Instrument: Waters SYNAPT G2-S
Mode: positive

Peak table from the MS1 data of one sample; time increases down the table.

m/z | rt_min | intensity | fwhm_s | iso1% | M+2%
550.345 | 8.50 | 3.4e2 | 14 | - | -
590.425 | 8.52 | 3.4e3 | 4 | 39 | -
546.400 | 8.52 | 3.3e3 | 4 | 33 | -
598.418 | 8.52 | 4.6e2 | 5 | - | -
255.215 | 8.52 | 2.9e2 | 12 | - | -
583.411 | 8.52 | 2.8e2 | 11 | - | -
502.374 | 8.54 | 2.7e3 | 4 | 27 | -
331.225 | 8.54 | 2.1e3 | 4 | 17 | -
311.294 | 8.54 | 1.5e3 | 4 | 17 | -
458.347 | 8.54 | 1.4e3 | 4 | 31 | -
375.250 | 8.54 | 1.1e3 | 4 | - | -
441.321 | 8.54 | 8.5e2 | 4 | 26 | -
391.222 | 8.54 | 7.5e2 | 3 | - | -
397.297 | 8.54 | 7.5e2 | 4 | 27 | -
485.348 | 8.54 | 6.4e2 | 4 | - | -
347.199 | 8.54 | 5.5e2 | 5 | - | -
271.155 | 8.54 | 5.2e2 | 4 | - | -
608.390 | 8.54 | 3.8e2 | 3 | - | -
529.374 | 8.54 | 3.4e2 | 4 | - | -
414.320 | 8.54 | 3.0e2 | 7 | - | -
566.382 | 8.57 | 2.6e3 | 5 | 30 | -
194.118 | 8.57 | 3.7e2 | 46 | - | -
369.346 | 8.59 | 1.2e3 | 5 | - | -
583.403 | 8.59 | 3.6e2 | 8 | - | -
428.373 | 8.60 | 1.5e3 | 5 | 19 | -
309.204 | 8.60 | 1.4e3 | 6 | - | -
363.155 | 8.60 | 7.9e2 | 9 | 28 | -
400.379 | 8.63 | 2.4e3 | 5 | - | -
363.251 | 8.63 | 1.5e3 | 6 | 16 | -
350.266 | 8.63 | 1.3e3 | 8 | 30 | -
366.240 | 8.63 | 7.0e2 | 5 | - | -
379.224 | 8.63 | 6.5e2 | 7 | - | -
379.127 | 8.63 | 3.8e2 | 7 | - | -
646.459 | 8.63 | 3.1e2 | 24 | - | -
524.369 | 8.65 | 8.6e2 | 6 | - | -
282.279 | 8.65 | 7.6e2 | 10 | - | -
624.436 | 8.65 | 3.7e2 | 8 | - | -
297.240 | 8.67 | 2.6e3 | 5 | - | -
304.301 | 8.67 | 3.6e2 | 9 | - | -
821.606 | 8.67 | 3.2e2 | 4 | - | -
